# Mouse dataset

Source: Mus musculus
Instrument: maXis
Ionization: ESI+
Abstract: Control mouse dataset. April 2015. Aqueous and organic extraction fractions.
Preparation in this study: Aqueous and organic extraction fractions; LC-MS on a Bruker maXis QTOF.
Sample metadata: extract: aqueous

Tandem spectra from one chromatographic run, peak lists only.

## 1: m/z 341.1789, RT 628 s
341.1780 | 529; 336.1891 | 158; 335.1876 | 489; 319.1929 | 130; 318.1876 | 152; 317.1782 | 1000; 302.2030 | 94; 301.2049 | 186; 288.1832 | 78; 279.2265 | 82;
223.1618 | 106; 215.0685 | 88; 205.0837 | 101; 190.9844 | 85; 166.0285 | 119; 147.1202 | 127; 124.9922 | 95; 123.1157 | 95; 110.9747 | 151; 109.1024 | 104;
97.9672 | 85; 95.1208 | 73

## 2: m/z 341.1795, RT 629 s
341.1793 | 666; 335.1878 | 444; 321.2021 | 124; 318.1863 | 111; 317.1762 | 1000; 303.2199 | 109; 301.1987 | 153; 285.1407 | 168; 258.1658 | 101; 239.1911 | 98;
217.0630 | 123; 206.0625 | 98; 205.0483 | 158; 171.0304 | 139; 169.0503 | 162; 169.0270 | 111; 166.0318 | 107; 149.0591 | 101; 123.1147 | 139; 104.9992 | 146;
104.0888 | 102; 95.0833 | 112

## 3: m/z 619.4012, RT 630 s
559.0182 | 110; 558.0157 | 280; 541.0103 | 68; 540.0048 | 1000; 494.0093 | 56; 477.9879 | 349; 475.9965 | 297; 457.9846 | 100; 455.9865 | 248; 415.9731 | 147;
413.9753 | 134; 395.9650 | 66; 393.9711 | 207; 352.9441 | 97; 351.9561 | 124; 342.1809 | 96; 341.1783 | 387; 331.9536 | 91; 289.9422 | 83; 287.9486 | 60;
274.9318 | 49; 168.0026 | 54

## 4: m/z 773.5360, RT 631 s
758.4474 | 139; 701.0364 | 98; 649.3578 | 94; 634.0771 | 112; 621.1837 | 100; 616.9598 | 94; 430.1929 | 97; 379.3430 | 107; 337.1952 | 101; 336.1915 | 132;
335.1888 | 481; 331.2209 | 137; 319.1963 | 125; 318.1765 | 206; 317.1781 | 1000; 288.1427 | 112; 283.1076 | 114; 189.0640 | 108; 136.0748 | 139; 134.0925 | 101;
127.0903 | 100; 110.0748 | 155

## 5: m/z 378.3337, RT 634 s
378.3348 | 1000; 335.1858 | 164; 317.1774 | 279; 305.1739 | 120; 301.1957 | 152; 290.0376 | 132; 255.0764 | 109; 235.0993 | 109; 234.9972 | 137; 227.0525 | 117;
225.9054 | 127; 216.9835 | 174; 212.9180 | 135; 195.0155 | 107; 193.0334 | 110; 175.9193 | 130; 170.0013 | 105; 163.1460 | 180; 159.9814 | 109; 155.9940 | 109;
147.9570 | 159; 127.9961 | 114

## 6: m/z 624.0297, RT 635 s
622.0291 | 1000; 558.0146 | 51; 540.0063 | 130; 477.9889 | 53; 475.9942 | 48; 393.9691 | 42

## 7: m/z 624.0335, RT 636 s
622.0288 | 1000; 540.0059 | 114; 477.9873 | 52; 475.9938 | 33; 415.9750 | 30

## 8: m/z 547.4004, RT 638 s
545.3882 | 38; 330.2025 | 85; 329.1996 | 261; 313.1961 | 45; 312.1914 | 243; 311.1898 | 1000; 294.1803 | 116; 293.1779 | 570

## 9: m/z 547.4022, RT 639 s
330.2020 | 82; 329.1996 | 381; 313.1918 | 40; 312.1906 | 203; 311.1890 | 1000; 294.1820 | 122; 293.1785 | 732

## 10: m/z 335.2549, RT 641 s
335.2566 | 57; 333.1904 | 52; 330.2031 | 104; 329.2009 | 315; 315.1875 | 46; 312.1920 | 270; 311.1884 | 1000; 294.1806 | 146; 293.1771 | 690; 259.1184 | 44;
251.1385 | 38; 229.1222 | 45; 223.0955 | 57; 219.2115 | 61; 199.0671 | 40; 197.1252 | 36; 197.0805 | 38; 168.8616 | 38; 153.0207 | 53; 110.9741 | 59;
95.0918 | 36; 95.0763 | 39

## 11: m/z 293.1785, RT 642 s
293.1781 | 1000; 273.1508 | 147; 273.1278 | 108; 251.1702 | 112; 241.1188 | 103; 237.2156 | 124; 235.1424 | 96; 235.1088 | 94; 233.1507 | 102; 219.2086 | 115;
183.1158 | 153; 177.1597 | 122; 171.0384 | 94; 169.0866 | 143; 163.1477 | 176; 153.1327 | 106; 149.1330 | 269; 135.1162 | 140; 134.0395 | 100; 128.9888 | 145;
110.9738 | 131; 97.0621 | 140

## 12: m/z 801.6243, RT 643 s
548.3964 | 68; 547.4036 | 65; 330.2068 | 84; 329.2008 | 270; 315.1808 | 49; 312.1942 | 152; 311.1889 | 1000; 294.1827 | 146; 293.1788 | 868; 215.1396 | 32;
184.0827 | 32

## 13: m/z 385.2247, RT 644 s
351.1490 | 128; 333.1952 | 172; 331.2266 | 230; 329.1992 | 250; 315.1841 | 132; 312.1873 | 340; 311.1860 | 1000; 307.1939 | 151; 293.2207 | 141; 293.1744 | 424;
279.1801 | 135; 254.0700 | 130; 251.9964 | 199; 231.0831 | 124; 221.0235 | 145; 216.9778 | 161; 191.1413 | 130; 185.0119 | 197; 177.9125 | 153; 158.0367 | 141;
147.1207 | 137; 131.0950 | 124

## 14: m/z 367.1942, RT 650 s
367.1914 | 1000; 347.2365 | 66; 333.1779 | 66; 318.2029 | 76; 317.2002 | 303; 300.0605 | 65; 299.1885 | 263; 297.0412 | 75; 289.1085 | 66; 281.1773 | 157;
259.1484 | 65; 249.0802 | 93; 227.0547 | 87; 219.0732 | 117; 209.0440 | 79; 205.0572 | 84; 165.0187 | 71; 161.1288 | 88; 159.0488 | 90; 159.0137 | 71;
158.9008 | 65; 137.0563 | 76

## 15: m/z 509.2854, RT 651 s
509.2849 | 1000; 507.3610 | 103; 415.1973 | 84; 413.2813 | 74; 403.1166 | 80; 368.1978 | 97; 367.1946 | 440; 336.3495 | 87; 331.6645 | 75; 322.2331 | 85;
257.8749 | 74; 249.9437 | 94; 215.0578 | 77; 210.9305 | 77; 210.0498 | 97; 207.9236 | 78; 195.1073 | 75; 180.0855 | 99; 155.0186 | 74; 137.0539 | 78;
135.0760 | 74; 121.1024 | 75

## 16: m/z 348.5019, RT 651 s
263.1056 | 435; 255.1178 | 384; 231.0697 | 1000; 219.0733 | 362; 191.0396 | 469; 185.1358 | 362; 185.1019 | 401; 185.0410 | 429; 158.0340 | 367; 153.0236 | 554;
147.1145 | 367; 145.0989 | 565; 135.0205 | 384; 131.0857 | 497; 121.0630 | 378; 120.0163 | 373; 119.0851 | 689; 119.0151 | 576; 117.0731 | 819; 107.0811 | 932;
105.0008 | 802; 95.0846 | 503

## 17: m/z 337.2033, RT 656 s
337.2027 | 1000; 319.1920 | 731; 239.0526 | 201; 199.0030 | 336; 191.0009 | 250; 189.0066 | 441; 187.0062 | 337; 185.0105 | 516; 182.9970 | 286; 176.9941 | 213;
174.9902 | 332; 172.9888 | 279; 171.0280 | 193; 170.9969 | 444; 169.0124 | 215; 165.0228 | 301; 164.9928 | 346; 154.9958 | 325; 151.0045 | 356; 140.9838 | 262;
132.9930 | 256; 130.9989 | 279

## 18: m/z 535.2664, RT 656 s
535.2673 | 1000; 510.2882 | 41; 509.2855 | 105; 508.2710 | 75; 507.2719 | 87; 492.2478 | 31; 463.2731 | 35; 462.2297 | 30; 461.2338 | 49; 448.2230 | 37;
447.2100 | 57; 436.2593 | 61; 435.2478 | 73; 435.2135 | 45; 434.2616 | 53; 434.2059 | 44; 433.1928 | 37; 397.3631 | 38; 378.1807 | 29; 274.7514 | 33;
220.9611 | 31; 217.1407 | 30

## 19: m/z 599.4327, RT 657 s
356.2155 | 30; 355.2141 | 100; 339.2082 | 57; 338.2083 | 214; 337.2051 | 1000; 320.1969 | 173; 319.1938 | 740

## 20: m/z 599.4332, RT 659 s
355.2148 | 84; 339.2085 | 46; 338.2071 | 198; 337.2049 | 1000; 320.1970 | 142; 319.1942 | 762

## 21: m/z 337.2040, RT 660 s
337.2042 | 1000; 319.1941 | 972; 211.0240 | 287; 199.0270 | 284; 199.0023 | 295; 197.0126 | 305; 189.0051 | 382; 185.0115 | 346; 184.9881 | 249; 181.0113 | 269;
174.9884 | 412; 170.9928 | 759; 169.0141 | 271; 167.0336 | 447; 165.0206 | 342; 157.0166 | 289; 156.9799 | 445; 153.0194 | 270; 151.0035 | 297; 142.9780 | 289;
140.9828 | 287; 130.9993 | 254

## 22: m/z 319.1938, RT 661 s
319.1959 | 1000; 281.1483 | 56; 227.0913 | 62; 207.1681 | 49; 189.1663 | 52; 185.8702 | 41; 179.8874 | 42; 175.1481 | 78; 161.0569 | 42; 149.1327 | 51;
147.1145 | 131; 139.1024 | 43; 133.1007 | 57; 119.0816 | 66; 111.9823 | 69; 110.9759 | 90; 109.0974 | 73; 107.0852 | 65; 105.0703 | 82; 99.0465 | 41;
97.1007 | 41; 95.0827 | 80

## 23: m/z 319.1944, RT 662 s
319.1936 | 1000; 239.0954 | 58; 222.0966 | 62; 213.0875 | 51; 203.0564 | 47; 189.1664 | 62; 179.1782 | 53; 168.0493 | 55; 161.0099 | 49; 149.1300 | 92;
146.9925 | 44; 143.0334 | 42; 141.0244 | 44; 137.0969 | 68; 134.1084 | 70; 133.1000 | 61; 128.9841 | 47; 119.0133 | 68; 110.9757 | 74; 109.0985 | 65;
105.0697 | 63; 97.9692 | 68

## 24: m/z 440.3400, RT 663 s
399.2452 | 55; 355.2206 | 127; 339.2258 | 59; 338.2088 | 237; 337.2022 | 1000; 324.1938 | 46; 323.1836 | 61; 321.2975 | 44; 321.1946 | 91; 320.1970 | 170;
319.1938 | 729; 296.2457 | 42; 195.1683 | 42; 175.1200 | 47; 151.1444 | 52; 149.1316 | 54; 137.1329 | 47; 134.1030 | 48; 133.1054 | 62; 111.9813 | 43;
109.0971 | 65; 105.0667 | 66

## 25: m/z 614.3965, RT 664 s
352.1725 | 176; 337.2011 | 111; 337.1645 | 209; 336.1688 | 142; 335.1639 | 818; 334.1590 | 1000; 333.1614 | 139; 330.1256 | 115; 309.1141 | 111; 295.0953 | 176;
278.0949 | 233; 277.0896 | 147; 275.0753 | 204; 265.0872 | 130; 251.0752 | 112; 239.0653 | 134; 238.0634 | 115; 224.0491 | 138; 210.0333 | 134; 198.0305 | 106;
155.9849 | 145; 151.9912 | 103

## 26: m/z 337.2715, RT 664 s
319.1936 | 1000; 239.0572 | 205; 209.0161 | 224; 200.9996 | 210; 197.0108 | 249; 191.0012 | 319; 189.0083 | 477; 185.0100 | 571; 184.9846 | 444; 179.0379 | 210;
174.9893 | 426; 172.9905 | 324; 170.9949 | 778; 167.0353 | 269; 167.0045 | 250; 165.0210 | 279; 164.9983 | 230; 154.9971 | 306; 152.9921 | 279; 140.9918 | 362;
139.0079 | 260; 130.9989 | 315

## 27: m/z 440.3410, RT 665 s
427.3862 | 57; 355.2153 | 90; 339.1621 | 51; 338.2052 | 315; 337.2046 | 1000; 321.1997 | 89; 320.1967 | 168; 319.1930 | 634; 303.1642 | 52; 260.0943 | 57;
238.1456 | 54; 224.0516 | 52; 215.1833 | 58; 198.0889 | 90; 191.1826 | 72; 173.1347 | 49; 164.9814 | 52; 160.0544 | 58; 146.1060 | 55; 143.0073 | 58;
135.1164 | 122; 89.9804 | 53

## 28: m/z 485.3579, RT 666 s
485.3607 | 1000; 483.3838 | 71; 394.2114 | 51; 369.2111 | 81; 347.0583 | 57; 338.2099 | 66; 337.2052 | 145; 319.2077 | 94; 281.2253 | 55; 267.8874 | 49;
266.1147 | 60; 259.0807 | 47; 217.1290 | 60; 204.9183 | 52; 198.0258 | 51; 195.0683 | 49; 190.1711 | 47; 182.1152 | 54; 135.1153 | 51; 121.0673 | 69;
119.0827 | 48; 105.0718 | 63

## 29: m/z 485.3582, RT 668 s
485.3571 | 1000; 483.3759 | 71; 467.3666 | 52; 455.2907 | 41; 370.2068 | 57; 369.2113 | 98; 338.1980 | 52; 337.2036 | 53; 331.0632 | 45; 322.7011 | 53;
295.0105 | 44; 287.1063 | 84; 283.2748 | 42; 277.9706 | 45; 249.1796 | 41; 234.0631 | 44; 222.0748 | 44; 215.9312 | 50; 164.8127 | 44; 141.0977 | 43;
140.9843 | 41; 132.9723 | 41

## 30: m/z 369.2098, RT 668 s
369.2078 | 1000; 355.2217 | 114; 353.2126 | 106; 321.2005 | 249; 315.1239 | 92; 313.1415 | 124; 312.1949 | 111; 307.1924 | 137; 262.8780 | 99; 251.0945 | 134;
243.1346 | 96; 240.1368 | 108; 239.0938 | 106; 233.0854 | 144; 181.1230 | 104; 170.0869 | 120; 158.0197 | 141; 121.1089 | 98; 120.9775 | 98; 112.9912 | 92;
110.9756 | 92; 105.0024 | 98

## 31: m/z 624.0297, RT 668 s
622.0287 | 1000; 558.0167 | 49; 540.0050 | 141; 477.9881 | 62; 475.9931 | 34

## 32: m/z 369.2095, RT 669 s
369.2092 | 1000; 353.9664 | 70; 343.2206 | 91; 341.1945 | 72; 320.1963 | 72; 309.1257 | 73; 279.1192 | 94; 269.1166 | 99; 269.0916 | 74; 261.1145 | 74;
257.0956 | 96; 239.0922 | 123; 233.0808 | 116; 230.0764 | 70; 229.1358 | 99; 222.0886 | 91; 211.0605 | 67; 199.0648 | 76; 194.0551 | 83; 159.0421 | 81;
152.0103 | 79; 138.0329 | 62

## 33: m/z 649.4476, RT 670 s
647.4075 | 35; 490.1526 | 41; 437.1514 | 35; 388.2196 | 36; 387.2249 | 118; 379.2033 | 36; 370.2129 | 269; 369.2090 | 1000; 351.1824 | 46; 343.1964 | 35;
337.2713 | 99; 319.1911 | 46; 304.1422 | 38; 294.8261 | 40; 267.1320 | 34; 254.1491 | 42; 236.0434 | 35; 211.0721 | 34; 201.0367 | 35; 136.0748 | 35;
111.0797 | 35; 110.0689 | 36

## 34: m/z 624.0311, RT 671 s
624.0327 | 31; 622.0290 | 1000; 558.0164 | 44; 540.0055 | 119; 477.9910 | 57

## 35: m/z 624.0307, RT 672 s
622.0289 | 1000; 558.0161 | 46; 540.0073 | 124; 477.9895 | 55; 475.9915 | 32; 455.9880 | 30

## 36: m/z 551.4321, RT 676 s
404.8365 | 61; 368.1584 | 63; 366.1715 | 56; 362.2026 | 60; 349.2166 | 97; 332.2169 | 274; 331.2133 | 643; 314.2073 | 90; 313.2047 | 1000; 305.0870 | 57;
296.1994 | 67; 295.2979 | 76; 295.1931 | 664; 294.7372 | 68; 294.3249 | 58; 285.2278 | 59; 275.2616 | 123; 257.2470 | 219; 231.1130 | 68; 187.1723 | 60;
184.1001 | 68; 135.1176 | 58

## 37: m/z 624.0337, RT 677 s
622.0298 | 1000; 558.0175 | 46; 540.0059 | 117; 477.9903 | 50; 475.9967 | 33

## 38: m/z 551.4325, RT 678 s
438.1734 | 63; 349.2310 | 68; 333.2249 | 58; 332.2192 | 148; 331.2150 | 425; 314.2077 | 153; 313.2042 | 1000; 303.2327 | 59; 296.1970 | 147; 295.1942 | 764;
294.2334 | 91; 285.2212 | 49; 285.1537 | 64; 258.2522 | 83; 257.3157 | 45; 257.2477 | 169; 239.2422 | 45; 162.9833 | 51; 152.0642 | 43; 129.1017 | 47;
112.0825 | 46; 104.0785 | 44

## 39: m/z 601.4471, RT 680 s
364.2242 | 54; 363.2211 | 419; 346.2132 | 201; 345.2090 | 1000; 302.2138 | 53; 301.2102 | 87

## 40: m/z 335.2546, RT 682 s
335.2562 | 135; 333.2722 | 49; 332.2194 | 80; 331.2138 | 733; 315.1945 | 58; 314.2043 | 82; 313.2029 | 866; 296.1953 | 117; 295.2567 | 74; 295.1931 | 1000;
285.2243 | 50; 258.2411 | 47; 257.2453 | 74; 233.1080 | 47; 211.1351 | 65; 198.1266 | 52; 183.1011 | 49; 179.1089 | 45; 174.1259 | 45; 167.1068 | 48;
139.0756 | 45; 111.1090 | 48

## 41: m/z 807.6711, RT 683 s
749.5035 | 86; 569.4340 | 111; 552.4346 | 150; 551.4355 | 223; 523.1383 | 79; 381.2094 | 65; 358.6734 | 83; 349.1446 | 67; 336.1267 | 65; 332.2204 | 194;
331.2872 | 70; 331.2152 | 386; 314.2095 | 181; 313.2036 | 1000; 313.1133 | 72; 296.2034 | 194; 295.1912 | 442; 230.1157 | 66; 229.1564 | 65; 184.0707 | 105;
146.9816 | 105; 136.0747 | 83

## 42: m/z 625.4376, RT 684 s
623.0306 | 385; 622.0283 | 1000; 558.0176 | 39; 541.0028 | 65; 540.0048 | 117; 477.9902 | 65; 455.9841 | 31; 393.9741 | 39; 387.2195 | 54; 369.2084 | 168;
351.9609 | 30

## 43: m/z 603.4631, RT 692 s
358.2380 | 56; 357.2292 | 258; 341.2226 | 41; 340.2217 | 208; 339.2204 | 1000; 322.2128 | 125; 321.2095 | 643

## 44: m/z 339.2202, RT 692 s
339.2218 | 1000; 324.1579 | 97; 323.1948 | 100; 321.2105 | 704; 240.2294 | 88; 221.0825 | 88; 214.0433 | 91; 203.0168 | 96; 191.0586 | 90; 190.0476 | 86;
186.0576 | 85; 174.9964 | 83; 170.9950 | 100; 166.0081 | 85; 155.9840 | 99; 155.0146 | 177; 153.0230 | 88; 143.0002 | 86; 124.9633 | 100; 110.9736 | 105;
109.0294 | 90; 101.9475 | 83

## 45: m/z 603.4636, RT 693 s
358.2325 | 45; 357.2308 | 207; 340.2230 | 258; 339.2198 | 1000; 322.2126 | 150; 321.2097 | 627

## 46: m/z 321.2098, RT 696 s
321.2100 | 1000; 287.1521 | 157; 283.1558 | 153; 247.2412 | 226; 205.1971 | 142; 204.0686 | 110; 191.1163 | 103; 181.1559 | 173; 177.1634 | 207; 167.1444 | 123;
163.1492 | 252; 149.1329 | 255; 121.1073 | 173; 119.0154 | 115; 115.0730 | 103; 111.0774 | 149; 107.0852 | 108; 97.9640 | 182; 97.0645 | 141; 95.0839 | 161;
93.0839 | 123; 83.0526 | 103

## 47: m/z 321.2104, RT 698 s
321.2128 | 1000; 302.1150 | 157; 287.1512 | 193; 265.1498 | 163; 257.1274 | 136; 247.2371 | 257; 211.0200 | 149; 195.1669 | 140; 186.0548 | 134; 177.1590 | 214;
159.0237 | 172; 149.1290 | 198; 135.1130 | 234; 131.0173 | 134; 125.1007 | 193; 124.9893 | 231; 121.0994 | 229; 110.9737 | 289; 109.0991 | 159; 107.0888 | 212;
106.0738 | 144; 97.0998 | 240

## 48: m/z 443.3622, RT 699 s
358.2321 | 162; 357.2285 | 174; 349.3348 | 113; 347.1732 | 99; 343.2166 | 118; 341.2253 | 99; 340.2198 | 230; 339.2201 | 1000; 325.2193 | 97; 323.2188 | 101;
322.2101 | 218; 321.2099 | 644; 319.0719 | 97; 311.2356 | 118; 274.0987 | 97; 241.1062 | 106; 195.0266 | 97; 185.1357 | 104; 178.1646 | 99; 124.0463 | 102;
121.0989 | 113; 95.0820 | 109

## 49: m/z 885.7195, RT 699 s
867.7605 | 45; 755.9509 | 50; 683.4059 | 44; 612.1884 | 44; 604.4633 | 136; 603.4633 | 211; 601.4519 | 57; 561.2790 | 48; 429.6768 | 45; 417.7436 | 44;
357.2820 | 42; 357.2316 | 380; 343.2000 | 54; 341.2209 | 52; 340.2246 | 352; 339.2206 | 992; 325.1990 | 44; 323.2093 | 49; 322.2085 | 218; 321.2088 | 1000;
299.1322 | 64; 283.0150 | 59

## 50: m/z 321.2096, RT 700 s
321.2089 | 1000; 284.1665 | 158; 273.1381 | 190; 265.2574 | 158; 251.1282 | 127; 223.1054 | 125; 193.1826 | 152; 191.9509 | 130; 185.0842 | 125; 167.1434 | 223;
165.1064 | 125; 163.1463 | 252; 157.1170 | 138; 156.8900 | 130; 154.0240 | 125; 151.1110 | 130; 149.1430 | 145; 146.9902 | 147; 139.0086 | 150; 115.9736 | 143;
113.0940 | 125; 46.0573 | 165

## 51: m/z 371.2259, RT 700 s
371.2252 | 1000; 365.2579 | 109; 356.1788 | 118; 347.2029 | 148; 343.2080 | 170; 342.2109 | 125; 339.2154 | 142; 330.7265 | 113; 325.1964 | 109; 321.2077 | 184;
310.2217 | 111; 306.1549 | 129; 276.9727 | 136; 270.9684 | 114; 263.0329 | 113; 223.1007 | 135; 218.0861 | 109; 216.0248 | 114; 211.1298 | 111; 189.0474 | 125;
185.0553 | 135; 184.0001 | 109

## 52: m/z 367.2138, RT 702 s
360.2508 | 87; 358.2350 | 151; 357.2267 | 258; 343.2095 | 105; 340.2214 | 474; 339.2206 | 1000; 323.2099 | 73; 322.2160 | 243; 321.2123 | 633; 309.2096 | 74;
308.2481 | 74; 305.2231 | 77; 288.1561 | 84; 279.8519 | 79; 239.0309 | 82; 218.9835 | 73; 202.9658 | 75; 173.1163 | 81; 163.0723 | 73; 155.0409 | 87;
139.0509 | 107; 97.0620 | 83

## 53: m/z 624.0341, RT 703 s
622.0289 | 1000; 558.0169 | 44; 540.0063 | 113; 477.9896 | 37; 455.9874 | 31

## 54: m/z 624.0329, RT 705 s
622.0298 | 1000; 558.0156 | 46; 540.0060 | 113; 477.9891 | 49; 393.9701 | 33

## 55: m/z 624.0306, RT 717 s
622.0288 | 1000; 558.0157 | 49; 540.0060 | 108; 477.9871 | 46; 393.9713 | 36

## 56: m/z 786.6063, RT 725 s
783.5416 | 100; 762.0482 | 96; 721.9406 | 98; 713.2453 | 95; 678.3222 | 105; 656.5432 | 93; 611.9572 | 96; 610.5844 | 90; 565.7958 | 91; 540.7434 | 115;
510.6213 | 93; 510.1357 | 105; 496.4425 | 91; 480.2016 | 91; 465.8531 | 91; 446.9088 | 108; 408.3439 | 101; 348.0528 | 98; 211.1357 | 90; 184.0745 | 1000;
136.0701 | 100; 129.0992 | 96

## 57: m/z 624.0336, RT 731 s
622.0287 | 1000; 558.0174 | 56; 540.0046 | 152; 477.9879 | 51; 455.9868 | 30; 393.9720 | 41

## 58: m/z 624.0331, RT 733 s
624.0333 | 32; 622.0286 | 1000; 558.0164 | 44; 540.0053 | 113; 477.9888 | 47; 475.9937 | 36

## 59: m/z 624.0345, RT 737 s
622.0281 | 1000; 558.0170 | 46; 540.0049 | 115; 477.9893 | 58; 475.9936 | 31; 455.9867 | 43; 393.9718 | 45

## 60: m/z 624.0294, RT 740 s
624.0309 | 31; 622.0292 | 1000; 558.0164 | 49; 540.0064 | 127; 477.9898 | 57; 475.9910 | 34; 455.9876 | 38; 413.9790 | 35; 393.9691 | 38
